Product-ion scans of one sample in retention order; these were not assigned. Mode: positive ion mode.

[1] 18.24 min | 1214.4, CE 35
strong (>30%): 1195.2
medium (5-30%): 1196.2 1169.2 1151.2 1035.3 1034.1 1033.2 742.2 741.1
weak (<5%): 1170.3 1152.2 903.1 580.2 579.2

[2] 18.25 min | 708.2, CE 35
strong (>30%): 514.8 323.1
medium (5-30%): 516.0 498.1 497.1 324.1
weak (<5%): 689.4

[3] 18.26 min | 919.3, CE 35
strong (>30%): 757.2 303.1
medium (5-30%): 758.2 756.5 466.1 465.1 304.1

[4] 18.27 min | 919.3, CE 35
strong (>30%): 757.2 303.2
medium (5-30%): 758.2 465.1 304.2
weak (<5%): 466.2

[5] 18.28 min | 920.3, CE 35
strong (>30%): 757.1 303.1
medium (5-30%): 759.3 758.1 466.2 465.1 304.2

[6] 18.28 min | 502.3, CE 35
strong (>30%): 310.3
medium (5-30%): 485.3 311.3 293.3 250.2
weak (<5%): 193.2

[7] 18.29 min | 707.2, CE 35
strong (>30%): 515.0 497.2 323.1
medium (5-30%): 689.4
weak (<5%): 690.3

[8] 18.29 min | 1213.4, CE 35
strong (>30%): 1195.2 1169.2 1151.1 1033.1 741.2
medium (5-30%): 1196.3 1194.5 1180.4 1177.3 1170.2 1152.2 1034.2 995.2 903.6 742.3 597.3 580.2 579.2

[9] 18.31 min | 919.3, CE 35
strong (>30%): 757.1 303.2
medium (5-30%): 758.2 465.1 304.2

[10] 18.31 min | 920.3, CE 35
strong (>30%): 758.1 757.1 303.1
medium (5-30%): 759.1 466.2 465.1 304.1

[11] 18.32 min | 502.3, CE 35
strong (>30%): 310.3
medium (5-30%): 311.3 293.2 250.2
weak (<5%): 485.4 193.2

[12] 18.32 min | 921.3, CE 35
strong (>30%): 758.1 757.1 303.1
medium (5-30%): 759.1 466.1 465.1 304.1
weak (<5%): 305.3

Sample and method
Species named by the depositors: Solanum melongena
Instrument: LTQ-FT (Thermo Fisher Scientific)
This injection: cultivar: Senryounigou; tissue: peel of fruit; organism: Solanum melongena
Study: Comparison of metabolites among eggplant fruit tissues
